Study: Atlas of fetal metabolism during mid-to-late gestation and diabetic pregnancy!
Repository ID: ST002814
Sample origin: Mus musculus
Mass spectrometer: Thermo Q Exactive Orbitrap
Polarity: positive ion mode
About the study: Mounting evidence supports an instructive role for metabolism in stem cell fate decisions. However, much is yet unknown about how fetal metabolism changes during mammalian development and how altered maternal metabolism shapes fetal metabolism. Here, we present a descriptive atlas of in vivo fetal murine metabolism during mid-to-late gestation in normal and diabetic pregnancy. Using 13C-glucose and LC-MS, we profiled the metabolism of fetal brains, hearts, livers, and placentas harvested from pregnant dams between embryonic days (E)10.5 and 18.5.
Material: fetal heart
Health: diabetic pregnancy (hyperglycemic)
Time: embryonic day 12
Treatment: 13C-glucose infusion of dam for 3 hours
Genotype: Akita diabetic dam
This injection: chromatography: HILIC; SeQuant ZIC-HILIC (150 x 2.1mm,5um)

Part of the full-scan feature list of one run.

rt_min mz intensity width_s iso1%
20.14 334.8732 5.5e3 24 -
20.14 103.0869 5.3e3 21 -
20.14 371.9786 5.0e3 17 -
20.20 212.1112 1.2e4 128 -
20.20 166.1435 5.9e3 207 -
20.20 147.1126 4.7e3 52 -
20.20 276.8852 4.2e3 14 -
20.20 353.2060 3.7e3 21 -
20.26 212.1365 2.4e4 73 -
20.26 134.0808 6.3e3 180 -
20.26 160.1078 4.6e3 35 -
20.26 232.1902 4.3e3 45 -
20.31 484.8940 1.3e4 156 -
20.31 124.0407 6.1e3 28 -
20.31 200.2007 5.4e3 49 -
20.31 156.9903 4.9e3 45 -
20.31 94.0654 4.6e3 21 -
20.31 234.0367 4.2e3 21 -
20.37 206.9432 2.2e4 159 -
20.37 296.9171 8.4e3 121 -
20.37 314.1782 4.5e3 76 -
20.43 212.1269 7.2e4 24 -
20.43 140.9712 5.0e4 163 -
20.43 212.1082 2.2e4 76 -
20.43 212.0653 2.2e4 24 -
20.43 125.0960 6.1e3 204 -
20.43 226.9037 4.8e3 48 -
20.43 198.1486 4.3e3 14 -
20.43 137.0959 4.2e3 21 -
20.43 279.0924 4.2e3 21 -
20.43 288.2524 4.0e3 52 -
20.49 128.9534 1.1e5 199 -
20.49 168.9457 5.8e4 199 -
20.49 226.9358 2.0e4 166 -
20.49 145.0186 1.3e4 241 -
20.49 328.9094 6.2e3 148 -
20.49 343.8938 5.6e3 148 -
20.49 220.9370 5.6e3 101 -
20.49 342.1689 4.3e3 35 -
20.55 268.8926 1.9e4 166 -
